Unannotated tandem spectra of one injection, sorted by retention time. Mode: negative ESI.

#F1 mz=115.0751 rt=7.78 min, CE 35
mass/charge:
59.013,71.013,71.049,73.040,74.993,87.063,89.013,97.028,97.930,115.075
Height:
7,11,14,17,9,6,5,10,14,100

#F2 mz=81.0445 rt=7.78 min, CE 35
mass/charge:
64.018,65.013,70.928,81.045
Height:
5,19,1,100

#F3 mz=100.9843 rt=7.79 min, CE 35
mass/charge:
56.995,58.029,58.971,60.992,63.931,64.999,74.993,80.988
Height:
52,11,10,29,12,11,100,11

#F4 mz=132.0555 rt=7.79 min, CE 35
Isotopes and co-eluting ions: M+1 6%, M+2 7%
mass/charge:
50.002,64.018,65.013,67.029,77.013,77.016,81.045,91.029,93.000,105.045,113.977,114.868,132.056
Height:
4,5,18,73,10,3,19,100,8,26,3,4,83

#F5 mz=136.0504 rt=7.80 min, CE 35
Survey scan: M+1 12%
mass/charge:
61.890,77.964,96.031,109.039,118.040,124.950,136.050
Height:
31,35,29,34,52,25,100

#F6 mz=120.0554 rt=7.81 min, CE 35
mass/charge:
61.987,65.013,65.997,67.028,67.035,71.041,72.960,72.979,75.950,79.029,103.919,120.055
Height:
13,2,2,2,2,1,2,2,2,4,2,100

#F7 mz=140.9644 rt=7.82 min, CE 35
mass/charge:
63.961,74.993,140.965
Height:
11,100,3

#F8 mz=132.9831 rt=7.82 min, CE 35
mass/charge:
65.013,67.029,74.993,82.040,87.044,91.029,92.024,92.032,93.000,98.884,106.040,116.137,128.151,132.983
Height:
18,5,12,4,5,13,3,5,35,3,15,2,3,100

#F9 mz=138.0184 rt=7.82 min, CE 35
mass/charge:
58.964,82.960,89.871,96.055,103.919,106.039,108.020,138.019
Height:
4,4,4,5,6,4,38,100

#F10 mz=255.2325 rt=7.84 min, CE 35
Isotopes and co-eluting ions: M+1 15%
mass/charge:
255.233
Height:
100

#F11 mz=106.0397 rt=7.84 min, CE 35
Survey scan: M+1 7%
mass/charge:
59.995,64.018,65.013,79.029,106.040
Height:
5,12,15,1,100

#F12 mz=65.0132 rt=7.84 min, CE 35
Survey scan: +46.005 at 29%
mass/charge:
62.963,65.013
Height:
1,100

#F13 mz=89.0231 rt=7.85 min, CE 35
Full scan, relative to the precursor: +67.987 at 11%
mass/charge:
55.998,71.013,79.018,82.952,89.023
Height:
2,3,2,2,100

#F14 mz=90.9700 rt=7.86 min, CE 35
mass/charge:
50.002,59.966,64.018,65.013,74.990,75.961,79.096,90.970
Height:
30,4,7,3,30,4,1,100

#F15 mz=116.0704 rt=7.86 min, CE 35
mass/charge:
53.083,59.984,65.013,78.950,89.013,90.009,99.925,116.071
Height:
4,11,19,5,33,7,80,100

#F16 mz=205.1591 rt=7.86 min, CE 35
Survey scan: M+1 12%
mass/charge:
56.995,61.987,119.049,152.970,161.060,162.955,164.970,166.053,189.128,192.963,205.159
Height:
2,1,1,2,2,1,8,3,1,1,100

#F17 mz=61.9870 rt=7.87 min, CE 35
mass/charge:
61.987,61.995
Height:
100,15

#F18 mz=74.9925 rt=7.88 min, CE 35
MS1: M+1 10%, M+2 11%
mass/charge:
59.966,74.993
Height:
1,100

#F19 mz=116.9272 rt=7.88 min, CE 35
mass/charge:
73.028,90.008,99.925,116.927
Height:
1,1,22,100

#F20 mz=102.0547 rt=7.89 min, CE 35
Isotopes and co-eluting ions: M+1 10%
mass/charge:
57.993,61.987,73.028,74.993,75.993,77.064,102.055
Height:
4,11,71,6,5,4,100

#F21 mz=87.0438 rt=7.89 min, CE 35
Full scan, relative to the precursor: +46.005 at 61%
mass/charge:
55.164,65.224,66.862,78.136,83.313,87.044
Height:
3,4,4,4,4,100

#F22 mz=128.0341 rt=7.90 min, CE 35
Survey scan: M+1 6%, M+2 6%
mass/charge:
79.956,82.029,84.044,95.952,128.034
Height:
1,2,1,1,100

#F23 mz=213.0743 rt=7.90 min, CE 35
mass/charge:
63.961,64.969,65.968,66.965,92.049,93.053,136.043,137.046,141.001,142.004,146.096,147.100,148.112,149.115,156.012,157.015,213.078
Height:
9,21,2,1,3,4,2,2,4,5,1,8,1,11,2,2,100

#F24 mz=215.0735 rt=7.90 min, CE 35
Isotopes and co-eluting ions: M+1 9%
mass/charge:
65.957,66.965,74.993,92.049,93.053,132.983,138.039,139.042,142.996,144.000,144.008,147.100,148.961,149.116,158.007,159.011,171.019,215.074
Height:
10,22,1,2,4,1,3,2,5,5,6,9,4,14,2,2,1,100

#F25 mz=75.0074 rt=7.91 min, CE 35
mass/charge:
59.966
Height:
100

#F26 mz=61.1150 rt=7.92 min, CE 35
mass/charge:
60.992
Height:
100

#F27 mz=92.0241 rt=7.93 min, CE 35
mass/charge:
50.002,65.013,92.024
Height:
8,100,71

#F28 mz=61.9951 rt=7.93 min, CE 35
mass/charge:
61.987,61.995
Height:
100,16

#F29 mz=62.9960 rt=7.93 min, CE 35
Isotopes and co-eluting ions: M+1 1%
mass/charge:
62.996
Height:
100

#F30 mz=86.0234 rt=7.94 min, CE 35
mass/charge:
51.266,51.551,52.887,58.137,62.698,63.538,69.227,80.616,86.023
Height:
9,10,9,11,10,9,10,10,100

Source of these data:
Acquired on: Q Exactive
Study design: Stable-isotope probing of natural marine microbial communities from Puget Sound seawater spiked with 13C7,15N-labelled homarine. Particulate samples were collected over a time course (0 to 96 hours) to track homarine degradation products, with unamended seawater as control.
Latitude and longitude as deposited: 48.15 N, 123.01 W
Material: marine particulate matter on filter
Setting: Puget Sound seawater, 8 m depth, summer
Method: HILIC negative mode DDA
Treatment: 13C7,15N-labelled homarine
Dose: 90 nM
Time: 12 hours
Study: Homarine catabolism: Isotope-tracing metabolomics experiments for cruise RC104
